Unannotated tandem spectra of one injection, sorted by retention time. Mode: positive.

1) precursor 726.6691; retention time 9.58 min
88.113:8 325.312:4 326.312:5 439.377:3 453.392:7 467.407:14 481.417:9 481.439:3 495.428:7 495.445:7 509.439:3 509.460:7 537.479:12 726.667:100

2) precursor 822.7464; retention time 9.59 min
102.129:82 184.073:54 521.457:22 549.482:44 563.501:100 577.518:23 721.552:21 745.610:21 762.638:32 763.552:22 787.660:22 804.549:55 805.630:25 805.690:25

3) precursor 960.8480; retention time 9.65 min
88.113:10 613.481:5 615.497:8 623.502:8 625.513:14 639.483:4 647.496:14 649.513:98 651.524:3 900.620:3 925.773:6 943.727:19 943.770:7 960.842:100

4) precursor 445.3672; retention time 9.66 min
137.061:7 139.074:8 151.076:20 165.096:14 193.087:19 221.120:9 235.135:7 289.290:8 296.983:8 307.306:24 417.370:22 427.349:19 429.089:6 445.363:100

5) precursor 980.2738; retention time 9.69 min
221.084:3 281.050:7 295.104:2 299.060:1 341.016:4 355.068:9 359.028:1 415.035:2 429.086:12 489.059:1 503.102:10 577.127:1 963.247:2 980.269:100

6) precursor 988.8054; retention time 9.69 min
219.174:20 451.349:11 467.340:24 468.355:17 510.363:53 511.365:86 907.509:29 925.524:45 953.587:19 953.619:15 953.759:100 956.726:68 956.771:16 971.782:28

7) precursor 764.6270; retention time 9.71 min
465.391:56 467.408:14 491.406:82 493.422:32 495.439:5 519.440:20 521.455:18 523.470:15 547.465:5 549.485:100 551.505:6 577.518:91 579.532:16 603.533:6

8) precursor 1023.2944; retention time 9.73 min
59.064:7 827.706:5 828.684:5 933.831:2 1004.861:4 1023.297:100

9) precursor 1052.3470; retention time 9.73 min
88.110:26 88.118:21 184.076:100 769.642:10 1052.357:93

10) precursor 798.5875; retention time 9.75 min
71.088:2 113.131:5 149.024:29 167.033:10 184.072:3 261.149:9 279.155:9 391.283:100 408.296:4 798.582:15

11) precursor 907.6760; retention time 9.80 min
59.064:2 88.117:3 429.384:3 430.092:4 467.408:2 598.493:2 822.696:3 847.451:1 847.622:16 849.674:3 897.665:2 897.691:6 897.756:4 907.668:100

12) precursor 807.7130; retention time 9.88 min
59.063:8 184.071:5 493.423:7 495.431:7 507.426:2 519.437:8 521.453:8 547.467:11 549.481:7 575.499:9 603.530:4 606.535:4 748.471:3 807.713:100

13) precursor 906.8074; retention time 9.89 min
573.481:9 585.487:17 587.506:17 591.517:10 591.538:22 607.529:30 609.487:11 611.500:13 619.529:45 633.541:9 824.679:16 873.682:14 889.712:9 906.805:100

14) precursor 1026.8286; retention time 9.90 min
88.115:4 184.073:11 307.297:2 429.371:50 430.386:8 431.362:2 445.368:15 446.375:3 660.436:6 660.473:4 837.682:3 966.683:4 1009.687:2 1026.838:100

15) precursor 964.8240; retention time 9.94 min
88.114:11 102.128:1 291.234:1 431.352:1 573.488:1 575.495:2 601.516:2 603.534:1 651.532:2 653.547:10 841.686:1 947.743:4 947.785:2 964.818:100

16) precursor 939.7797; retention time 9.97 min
88.114:5 339.288:4 602.508:2 603.532:6 604.534:15 624.511:3 625.508:5 626.519:11 627.523:9 628.533:15 640.499:3 862.726:3 922.753:11 939.778:100

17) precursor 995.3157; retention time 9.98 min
221.079:12 295.101:16 369.118:7 647.491:24 649.503:16 649.531:12 673.508:28 697.504:5 697.533:12 977.725:14 977.758:8 977.778:8 978.278:6 995.315:100

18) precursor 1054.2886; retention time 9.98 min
184.072:14 185.076:3 221.082:4 266.995:2 281.055:4 295.100:2 299.059:2 355.067:14 415.027:2 429.086:7 503.106:6 577.136:1 1037.276:2 1054.286:100

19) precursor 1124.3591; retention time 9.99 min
88.113:33 184.071:17 271.128:4 297.179:4 633.143:12 793.711:14 845.764:14 1122.828:16 1124.357:100

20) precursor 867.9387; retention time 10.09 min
88.114:80 89.118:21 550.478:12 553.502:12 577.511:27 578.519:72 579.519:100 580.525:88 594.521:19 606.553:13 607.550:25 608.579:24 837.681:15 850.768:27

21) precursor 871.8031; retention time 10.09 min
261.221:9 571.468:12 572.472:23 573.484:61 574.486:100 575.499:59 576.502:95 597.483:43 598.487:87 599.499:25 600.502:54 602.517:14 836.712:15 854.724:91

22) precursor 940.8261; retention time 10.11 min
88.114:25 575.498:4 599.495:1 601.514:2 603.527:5 623.497:1 625.509:2 627.528:1 629.545:12 631.559:2 647.503:1 923.755:3 937.826:1 940.822:100

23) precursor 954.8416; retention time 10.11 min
60.084:1 88.114:1 102.129:33 355.069:1 357.066:1 371.102:1 373.100:1 603.532:1 937.726:4 937.794:1 951.763:1 954.837:100

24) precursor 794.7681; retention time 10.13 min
211.205:2 239.237:2 265.252:2 313.273:1 493.422:8 495.438:75 521.453:100 523.469:40 549.484:77 551.500:20 577.516:52 605.546:4 777.689:3 792.165:2

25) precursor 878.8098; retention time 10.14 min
74.097:2 88.113:2 100.116:2 102.128:55 184.072:4 551.508:3 577.511:10 579.534:3 591.526:4 592.547:2 605.462:2 861.692:7 861.743:3 878.806:100

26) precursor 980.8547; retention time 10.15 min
88.115:1 102.129:32 291.232:6 347.251:1 430.378:3 445.369:3 521.445:1 655.483:9 794.698:2 820.722:1 945.787:1 963.721:50 977.551:1 980.852:100

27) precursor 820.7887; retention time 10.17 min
211.205:2 239.236:2 263.236:4 313.273:3 519.435:3 521.453:79 523.468:82 547.468:100 549.484:56 575.499:88 577.515:41 603.531:19 803.706:8 818.096:4

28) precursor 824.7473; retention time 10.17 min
523.468:12 524.466:11 525.471:12 526.475:9 547.468:8 549.480:13 550.479:12 551.484:14 552.497:6 575.498:8 577.508:10 578.509:11 579.513:11 824.746:100

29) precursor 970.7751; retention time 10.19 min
116.145:2 601.506:2 603.531:2 623.499:13 625.515:15 649.524:2 697.514:4 845.525:3 863.546:2 905.641:3 935.664:3 953.662:2 953.753:4 970.776:100

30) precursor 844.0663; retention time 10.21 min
184.075:31 509.445:70 523.462:53 537.476:90 546.543:18 578.519:74 742.558:84 826.771:100

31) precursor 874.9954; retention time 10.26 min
573.484:12 574.487:37 575.494:70 576.501:98 577.504:100 578.517:19 579.521:20 599.499:27 600.502:78 601.505:88 602.518:26 603.521:32 839.733:11 857.742:83

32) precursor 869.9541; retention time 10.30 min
88.113:13 184.071:13 552.513:7 553.504:17 554.521:9 570.440:4 572.574:27 574.604:4 579.516:8 587.504:8 768.600:4 782.564:100 852.605:4 852.819:5

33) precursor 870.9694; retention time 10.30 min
233.189:71 549.483:40 551.503:14 571.468:36 573.482:59 575.495:43 577.524:18 597.487:40 599.500:34 599.524:12 603.530:100 783.563:31 835.696:13 853.721:81

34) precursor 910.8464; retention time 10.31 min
287.237:6 563.500:8 577.517:12 589.514:100 591.528:5 601.516:7 611.499:22 612.606:8 613.515:16 623.497:16 625.512:17 637.513:8 892.842:37 893.751:30

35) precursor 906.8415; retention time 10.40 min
74.099:1 88.114:4 102.129:45 563.491:1 575.502:2 577.509:4 587.493:4 589.516:8 591.541:2 599.473:1 599.506:3 601.513:5 603.519:5 906.835:100

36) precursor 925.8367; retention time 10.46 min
287.235:9 339.288:7 577.515:21 578.519:33 603.530:58 604.535:100 623.496:10 624.502:18 625.514:20 626.518:41 627.530:8 628.533:19 652.534:15 908.771:48

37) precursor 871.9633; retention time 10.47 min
184.068:7 537.474:33 551.486:4 572.560:31 572.603:18 574.588:21 598.584:6 784.575:100 854.816:4 854.839:11

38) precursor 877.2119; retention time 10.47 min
264.240:3 575.500:24 576.503:78 577.508:100 578.518:69 579.522:74 601.515:21 602.518:76 603.522:96 604.534:8 605.536:10 841.749:3 859.760:21 873.959:3

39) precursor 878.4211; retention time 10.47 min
265.246:4 575.496:11 576.502:52 577.505:90 578.513:100 579.520:70 580.523:54 601.512:10 602.516:42 603.521:82 604.525:74 605.534:10 606.541:6 860.766:18

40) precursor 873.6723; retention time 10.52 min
537.481:86 549.498:26 563.494:81 563.516:33 575.492:46 575.513:33 576.489:28 576.534:22 577.510:100 577.542:22 599.505:21 600.511:14 601.513:92 786.581:70

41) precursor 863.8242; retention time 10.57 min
563.500:57 564.504:100 565.515:18 566.518:35 575.498:21 576.503:40 577.513:26 578.519:50 589.515:41 590.519:83 592.535:14 603.529:15 604.535:35 846.753:7

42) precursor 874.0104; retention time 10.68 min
184.074:20 369.352:78 574.502:24 574.592:100 574.620:27 575.489:36 576.502:53 576.537:31 599.493:39 600.500:50 600.592:28 856.731:60 856.834:26 856.853:16

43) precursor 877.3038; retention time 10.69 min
265.251:2 339.288:1 575.498:11 577.513:100 578.518:2 579.529:9 603.529:67 604.531:2 605.546:3 859.765:3

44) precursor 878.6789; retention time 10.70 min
265.251:2 575.497:4 576.502:11 577.511:44 578.517:100 579.520:86 580.533:9 581.536:7 603.530:20 604.533:62 605.535:60 606.551:2 607.552:2 861.769:4

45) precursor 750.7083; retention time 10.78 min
88.112:100 102.128:97 369.337:11 369.355:70 750.713:15

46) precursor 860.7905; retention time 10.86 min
537.531:7 561.522:59 563.536:83 565.552:8 575.501:18 577.518:8 579.528:13 587.533:59 587.568:6 589.545:7 601.519:13 759.583:7 843.768:19 860.797:100

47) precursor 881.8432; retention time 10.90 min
551.499:7 552.505:22 577.508:7 578.517:53 579.525:88 580.528:100 581.536:86 582.542:59 605.547:15 606.550:50 607.553:96 608.556:99 609.564:4 864.836:5

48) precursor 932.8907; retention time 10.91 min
602.517:4 603.529:55 604.533:23 605.536:25 606.548:5 607.552:6 630.547:11 631.555:24 632.564:39 633.573:100 634.579:8 635.584:14 659.584:6 915.823:11

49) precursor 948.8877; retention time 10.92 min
59.064:1 88.113:16 100.113:1 577.517:1 579.530:1 579.546:1 580.533:2 580.561:1 603.518:1 829.688:1 830.705:2 948.886:100

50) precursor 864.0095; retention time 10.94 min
563.535:48 564.539:100 566.566:3 576.525:4 577.517:14 578.518:27 589.550:32 590.553:84 603.533:5 604.539:7 606.546:3 846.770:5 846.793:13 846.825:4

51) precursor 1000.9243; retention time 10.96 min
88.113:32 350.342:5 579.534:14 689.639:12 1000.916:100

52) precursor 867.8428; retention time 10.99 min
253.253:1 579.531:51 580.535:100 865.026:1

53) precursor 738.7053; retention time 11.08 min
88.114:50 102.124:4 180.001:3 348.314:12 369.351:10 439.363:12 521.465:3 539.294:10 580.538:15 631.258:3 658.489:14 721.454:15 738.700:100

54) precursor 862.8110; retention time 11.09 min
416.364:5 561.515:10 563.534:88 565.553:63 575.499:17 577.515:36 584.384:5 589.553:99 591.557:15 603.523:18 605.550:4 761.563:4 845.811:7 862.812:100

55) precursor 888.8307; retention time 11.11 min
369.349:12 565.568:11 579.528:12 587.533:11 589.508:15 589.542:72 589.568:27 591.568:100 593.582:14 601.517:19 603.524:30 615.564:46 786.596:11 888.829:89

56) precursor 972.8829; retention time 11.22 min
575.500:3 577.515:2 589.517:2 601.515:2 603.529:16 617.556:1 650.592:2 671.590:2 673.608:26 675.628:8 685.600:1 699.625:5 955.858:2 972.881:100

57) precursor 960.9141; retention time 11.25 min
549.480:7 575.504:14 577.513:53 603.532:12 605.548:28 631.569:5 633.572:11 633.600:5 659.592:22 661.610:100 663.621:20 687.624:87 689.631:7 943.798:16

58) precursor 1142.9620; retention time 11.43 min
369.355:2 427.341:1 429.371:100 445.368:12 601.518:1 687.642:2 689.625:2 843.779:1 1107.897:2 1125.919:6 1125.953:6 1126.038:1 1142.979:21

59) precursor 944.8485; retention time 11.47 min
369.350:12 577.503:3 601.512:2 603.528:8 623.576:31 623.618:2 645.613:54 647.569:36 671.593:2 671.624:7 673.640:2 927.836:8 927.879:2 944.849:100

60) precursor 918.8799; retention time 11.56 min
369.352:6 575.498:11 577.505:3 591.572:2 603.539:9 617.575:7 619.599:76 621.614:55 645.614:88 647.628:13 673.620:1 673.650:4 901.847:17 918.876:100

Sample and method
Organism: Homo sapiens
Material: plasma
Time: visit 1
Clinical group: metabolic syndrome
Data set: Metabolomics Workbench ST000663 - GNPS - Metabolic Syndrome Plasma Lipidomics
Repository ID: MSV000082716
